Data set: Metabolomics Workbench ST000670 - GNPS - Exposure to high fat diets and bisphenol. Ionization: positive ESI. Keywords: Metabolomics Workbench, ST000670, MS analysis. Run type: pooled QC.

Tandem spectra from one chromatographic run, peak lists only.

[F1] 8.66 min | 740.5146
59.063	35
102.127	5
149.132	10
203.179	6
282.279	20
283.281	4
350.341	8
361.275	17
369.352	45
370.350	14
371.363	5
579.536	8
581.538	6
588.604	14
599.536	5
606.415	10
606.613	29
606.636	8
618.623	7
632.633	12
650.662	8
678.596	8
679.561	10
696.559	6
696.594	9
696.634	12
702.578	6
720.549	9
720.589	16
737.499	16
737.538	8
737.551	9
737.575	18
737.612	100
737.736	75
740.510	20

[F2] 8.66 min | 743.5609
184.074	6
191.066	3
203.179	2
231.096	4
245.117	2
282.278	13
361.276	8
369.350	15
370.352	4
375.207	2
467.369	3
537.394	7
551.407	7
551.502	2
577.419	17
581.543	5
599.439	9
599.498	3
613.454	4
613.486	4
650.640	4
658.602	2
696.614	7
702.577	2
737.562	5
737.617	11
737.638	2
737.738	8
739.648	3
740.403	2
740.516	11
740.586	4
740.637	74
740.698	3
740.723	2
743.557	100

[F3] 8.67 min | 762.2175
167.055	1
184.073	9
225.043	2
239.094	4
240.096	3
281.050	2
283.056	2
285.011	2
299.062	16
300.062	10
301.059	6
302.061	2
344.976	2
355.068	4
356.071	3
357.071	2
359.027	8
360.029	6
361.029	2
415.034	4
416.037	5
417.031	2
429.088	5
430.089	6
431.087	2
432.088	2
433.085	2
503.105	5
504.107	9
505.103	4
506.103	3
507.103	4
759.221	70
759.572	9
760.172	2
762.217	100

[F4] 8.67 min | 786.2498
184.073	94
185.075	2
299.062	6
300.063	4
301.057	7
302.065	2
310.309	2
355.067	3
361.023	4
362.031	2
416.042	3
417.031	2
430.086	2
431.089	4
433.085	3
477.008	2
505.106	5
506.106	4
507.102	6
759.223	25
759.573	4
761.589	4
762.216	100
762.593	31
762.640	3
769.559	3
786.248	70

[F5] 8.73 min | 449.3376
59.062	24
177.180	1
189.016	1
301.141	6
411.964	3
413.264	100

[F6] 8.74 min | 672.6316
183.171	4
381.314	1
383.316	6
411.346	14
439.376	100
467.407	15
495.439	6
618.625	4
656.578	42
656.635	1
672.622	25

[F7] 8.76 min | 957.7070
337.270	1
575.504	3
576.497	1
577.512	1
601.516	3
602.522	1
603.532	1
604.540	1
627.532	1
628.542	1
637.476	1
639.499	2
640.500	1
642.517	1
663.485	1
663.511	1
665.512	1
666.519	1
798.635	1
837.667	1
870.692	4
894.733	1
901.726	2
904.756	2
909.669	1
909.718	6
915.701	10
919.734	5
922.754	3
936.718	1
940.722	1
951.685	1
954.664	2
954.694	2
954.766	31
957.713	100

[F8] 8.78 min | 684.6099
147.116	1
161.129	1
229.190	1
233.222	1
257.224	2
293.187	1
293.211	8
311.221	4
369.351	47
370.345	1
384.320	2
411.347	1
461.359	1
466.399	2
467.394	2
467.415	1
495.424	2
569.392	1
621.635	1
625.658	1
644.543	1
645.442	22
661.450	1
661.536	31
661.609	2
661.641	3
679.396	2
679.446	2
679.475	1
679.497	2
679.563	8
679.582	2
679.629	1
679.683	2
682.449	1
684.612	100

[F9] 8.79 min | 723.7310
88.113	8
135.117	2
147.115	3
161.132	3
175.147	1
189.162	1
203.178	1
233.227	2
243.210	1
244.216	1
247.240	1
257.227	1
301.214	3
302.218	2
319.224	3
320.229	3
333.203	13
337.237	2
369.351	60
370.354	75
371.356	4
372.361	1
579.527	2
618.618	5
636.627	2
663.447	1
670.566	3
688.572	8
694.680	1
701.544	100
706.504	1
706.578	4
723.730	26

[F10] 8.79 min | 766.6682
88.113	23
184.074	2
357.204	1
369.350	7
370.351	1
701.547	1
723.599	1
723.738	1
726.548	9
726.635	90
727.558	5
766.668	100

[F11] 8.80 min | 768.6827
88.076	1
88.113	25
184.074	2
282.282	1
308.291	1
369.350	1
467.369	1
495.397	1
579.538	1
627.526	1
726.550	1
726.634	12
727.552	1
766.231	1
766.282	1
766.575	4
766.666	31
768.682	100

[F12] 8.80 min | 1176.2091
184.072	10
551.501	5
589.482	8
668.964	1
721.598	5
742.975	1
757.034	1
768.678	2
784.587	5
845.720	3
863.670	2
876.960	5
877.921	2
880.714	100
891.009	1
950.981	1
965.030	13
983.042	1
1053.100	31
1069.130	37
1071.120	3
1141.167	2
1143.146	1
1159.171	9
1176.208	61

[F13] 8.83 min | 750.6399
88.113	2
359.220	1
369.351	4
705.491	1
727.559	19
727.643	6
735.252	1
737.509	1
737.616	100
737.747	1
750.635	45

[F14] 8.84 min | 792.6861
88.112	5
184.073	21
310.309	1
701.541	1
704.560	1
782.567	6
782.688	2
786.518	2
786.599	100
792.676	20

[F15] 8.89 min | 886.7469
184.073	7
259.206	2
569.455	1
571.470	5
573.486	4
575.502	6
595.471	10
597.488	3
599.502	2
724.619	3
758.223	1
758.566	40
833.696	3
851.709	100
869.710	1
886.738	73

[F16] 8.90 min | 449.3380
59.061	45
171.001	1
301.142	9
338.204	1
396.248	1
413.265	100
431.275	2
449.338	14

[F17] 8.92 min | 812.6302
184.072	74
185.077	5
263.235	3
264.268	3
337.273	29
409.330	16
411.346	49
435.345	10
437.365	8
463.379	19
465.394	5
476.384	14
491.407	41
495.439	5
519.438	39
521.454	13
547.470	18
575.500	14
603.540	4
632.630	6
671.627	10
672.628	9
708.612	100
708.693	80
752.582	7
752.610	5
777.691	4
794.643	3
810.009	3

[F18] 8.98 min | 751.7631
59.063	1
60.083	1
88.113	2
101.108	1
102.128	41
264.268	5
265.275	1
369.351	1
370.355	1
383.365	1
438.358	1
439.370	1
450.363	2
468.362	1
518.420	1
547.454	1
549.499	1
614.625	1
632.631	20
633.633	2
634.640	6
646.641	1
650.644	11
651.648	1
652.650	2
701.579	1
706.501	1
710.382	3
711.372	1
713.567	5
719.515	1
719.585	1
734.609	1
736.519	1
736.641	16
751.763	100

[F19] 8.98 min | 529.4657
57.069	1
59.048	1
149.062	3
161.094	4
165.053	3
165.091	5
166.095	3
179.107	3
203.104	3
217.160	1
219.173	9
233.190	2
235.169	12
259.162	1
259.176	5
417.337	2
487.448	2
527.850	3
529.462	100

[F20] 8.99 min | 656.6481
268.300	15
286.310	2
340.359	6
355.104	1
383.311	2
411.344	1
439.380	2
495.442	1
529.458	3
590.621	12
591.396	1
608.560	1
608.632	51
609.317	1
621.580	1
639.458	1
656.651	100

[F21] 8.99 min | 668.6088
268.298	2
339.290	5
367.321	1
369.337	7
439.380	2
495.423	1
529.452	2
590.621	6
608.633	16
633.578	30
638.640	2
651.595	2
654.573	1
656.575	1
656.650	100

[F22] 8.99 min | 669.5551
123.116	1
133.103	1
135.117	2
147.117	2
149.133	2
161.132	2
175.149	2
187.147	1
189.163	1
201.168	1
203.177	2
215.179	1
217.194	1
233.226	1
243.209	3
257.227	2
283.211	1
287.273	2
301.217	8
339.291	4
340.293	1
341.309	1
367.336	2
368.177	1
369.351	81
370.340	3
397.349	2
590.622	3
608.636	5
633.580	30
634.586	19
652.598	2
656.584	1
656.648	33
669.559	100

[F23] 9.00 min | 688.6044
187.169	1
262.252	2
264.268	11
273.270	2
278.287	2
282.275	2
287.275	1
290.286	4
292.297	3
292.318	2
310.307	1
367.331	1
369.350	13
370.257	1
370.334	2
503.301	2
562.542	1
608.649	2
617.174	2
633.576	2
634.578	6
640.661	5
656.632	1
656.651	4
658.646	50
659.602	2
669.557	26
669.617	1
671.541	1
676.477	1
676.525	4
676.564	7
676.590	6
676.614	3
676.644	9
688.597	100

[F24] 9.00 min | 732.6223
161.131	1
184.073	4
252.270	4
257.227	1
264.269	26
282.278	4
369.352	26
369.384	1
370.360	1
411.351	2
431.311	1
459.351	2
461.365	2
549.486	5
580.539	14
602.608	2
608.633	2
614.623	11
632.631	92
650.644	28
658.647	3
660.598	7
669.565	4
672.599	2
673.644	4
688.510	3
688.596	11
688.631	2
695.485	2
695.554	2
695.608	8
695.670	3
695.728	4
695.752	2
714.618	5
732.624	100

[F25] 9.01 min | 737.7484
88.113	36
184.073	1
264.267	3
282.279	1
369.351	4
520.436	1
549.486	1
579.532	1
580.538	2
614.622	3
632.630	21
650.644	10
672.620	1
688.594	1
702.603	1
714.630	1
732.551	4
732.626	15
732.697	1
735.372	1
737.748	100

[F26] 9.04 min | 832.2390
147.066	1
149.045	1
207.032	1
221.085	6
225.043	2
239.095	4
266.999	1
281.052	9
285.010	2
295.103	2
299.062	11
326.965	1
341.018	3
344.977	1
355.070	45
359.029	4
369.122	1
373.081	1
400.985	1
415.037	7
418.995	1
429.089	10
489.055	2
503.107	10
577.126	5
632.632	1
815.212	3
829.572	2
832.236	100

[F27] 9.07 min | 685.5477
264.268	4
266.284	5
278.285	49
282.279	1
296.295	7
299.196	1
317.211	4
368.388	1
369.350	1
439.376	2
440.382	4
467.409	4
468.414	7
616.642	3
628.639	11
646.647	67
647.455	3
664.661	7
685.552	100

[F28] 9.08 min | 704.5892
135.117	2
147.117	2
149.133	1
161.131	3
175.148	2
184.073	7
189.162	1
203.180	1
219.209	1
243.209	2
247.241	1
257.225	2
259.241	1
278.283	2
287.275	1
299.198	2
301.215	5
317.207	4
367.333	6
369.351	100
439.373	2
440.378	3
467.403	2
468.413	6
628.636	2
646.646	10
664.661	2
669.559	19
685.215	1
685.549	84
686.582	1

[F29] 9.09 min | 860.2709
184.072	2
277.214	1
285.223	1
435.347	4
437.361	5
439.378	5
461.362	4
463.377	1
489.392	1
517.426	2
523.473	4
541.425	2
545.451	1
547.471	6
549.487	6
551.502	1
561.449	8
563.466	14
565.481	2
569.458	1
573.486	9
575.501	15
587.466	10
589.482	8
591.492	1
601.518	6
603.529	1
615.495	8
699.583	1
717.601	2
734.564	2
734.627	34
759.575	2
825.694	13
843.704	19
860.269	100

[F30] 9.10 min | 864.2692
523.466	6
541.418	3
547.469	17
549.485	28
550.489	6
551.497	6
561.450	10
563.463	22
565.481	4
571.478	3
573.486	17
575.505	18
577.514	4
587.463	15
589.481	12
591.491	2
601.518	12
603.536	4
615.497	9
759.583	3
800.591	3
806.568	5
811.710	4
825.698	14
827.718	4
828.714	17
829.721	47
843.702	26
847.720	6
859.721	3
860.268	94
860.564	5
860.584	3
860.635	5
860.730	100
864.267	51

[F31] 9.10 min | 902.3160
88.113	11
184.072	4
275.200	15
293.209	8
313.272	6
337.272	4
349.236	4
515.371	5
549.484	4
573.482	6
575.501	100
577.517	8
587.463	17
603.457	10
605.475	59
611.465	17
629.474	88
631.491	8
771.610	26
815.686	6
829.721	11
843.624	11
864.266	10
864.672	9
864.752	10
867.703	88
885.714	39
899.851	5
902.314	29

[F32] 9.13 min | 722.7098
59.063	12
88.112	1
161.136	1
333.203	8
369.352	16
370.355	4
371.357	1
423.342	3
425.362	11
437.365	3
449.360	3
451.377	2
463.377	5
477.391	2
495.446	2
505.432	2
519.445	1
521.454	2
533.449	1
547.473	3
561.486	3
563.436	3
575.511	2
581.547	2
589.521	2
696.590	5
696.622	1
696.683	2
701.546	100
701.655	3
704.690	4
705.502	1
705.581	1
722.710	44

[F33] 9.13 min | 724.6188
59.063	2
161.134	2
184.073	2
333.209	2
361.278	2
369.355	16
370.354	3
371.355	2
397.384	5
423.343	3
425.363	13
437.371	2
449.358	2
451.376	3
463.378	6
477.392	4
505.431	3
519.447	4
522.530	3
547.475	4
561.496	2
575.502	4
646.644	3
664.457	3
665.673	1
687.626	2
696.602	3
701.541	36
701.577	3
722.477	6
722.513	4
722.627	63
722.714	28
722.758	3
722.782	1
724.622	100

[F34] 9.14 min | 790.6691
88.113	1
184.073	23
440.391	1
489.393	5
491.409	4
597.485	3
599.493	1
769.631	3
782.570	6
786.600	100
790.666	11

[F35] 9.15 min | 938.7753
285.222	1
293.227	1
311.237	3
313.271	1
339.289	1
573.480	2
575.503	11
576.506	3
577.512	4
580.534	1
599.502	1
600.510	1
601.517	21
603.535	1
618.516	1
621.487	5
623.502	8
625.519	1
647.499	8
649.518	1
750.620	1
874.755	1
885.728	2
892.698	1
893.716	23
903.743	82
909.707	47
920.767	2
921.740	2
938.774	100

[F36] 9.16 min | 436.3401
57.075	1
71.087	1
123.112	2
133.102	1
135.118	1
147.115	7
149.024	24
149.132	2
161.134	5
163.149	1
167.033	5
173.133	2
175.152	3
189.163	1
201.161	2
203.183	3
215.180	3
217.195	3
219.207	1
233.224	2
233.244	3
243.208	3
247.245	1
257.227	4
259.239	6
261.255	1
273.255	2
279.161	5
287.275	5
352.198	1
367.335	8
368.176	3
369.351	100
391.235	1
391.283	19
436.342	24

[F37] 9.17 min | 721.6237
59.062	5
325.212	2
326.216	1
326.225	1
343.223	2
344.223	2
365.319	1
369.348	4
370.353	4
411.344	2
412.350	2
440.376	2
441.381	3
467.407	2
469.417	2
493.421	1
494.420	3
495.434	5
521.453	2
522.451	3
523.461	5
580.541	1
634.649	8
652.660	12
695.576	1
712.568	100
712.636	44
713.134	1
721.616	32

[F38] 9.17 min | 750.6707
88.113	26
343.235	6
344.228	2
360.173	2
365.318	6
369.349	14
370.350	7
412.342	2
450.366	2
466.398	3
467.394	3
469.363	2
470.366	3
495.425	5
495.443	4
522.445	2
580.531	3
634.640	6
634.660	3
649.655	2
652.631	5
652.661	5
652.694	2
657.280	2
709.375	4
709.403	2
710.391	2
712.572	100
712.640	31
715.339	2
721.476	21
721.515	4
721.547	6
721.619	62
721.810	3
750.660	82

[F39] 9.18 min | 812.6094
184.073	18
185.074	1
369.351	1
466.396	1
521.453	1
522.406	1
523.470	2
539.449	1
567.478	1
577.531	1
679.577	1
708.620	1
712.555	2
721.605	1
721.628	1
750.557	4
750.636	1
750.668	2
766.362	1
766.600	26
766.668	11
766.775	2
767.556	1
794.670	1
812.612	100

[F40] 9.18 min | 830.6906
88.113	1
184.073	27
185.078	2
369.354	1
493.425	1
519.437	7
521.454	5
523.467	2
539.458	1
547.473	2
549.485	1
551.504	1
571.469	1
573.489	1
575.494	1
599.504	2
601.517	2
602.532	1
687.562	1
711.562	1
741.351	1
750.603	1
750.674	1
766.565	3
766.603	5
766.658	3
766.683	1
771.480	2
812.551	1
812.607	65
812.717	2
813.649	4
828.005	1
830.696	100
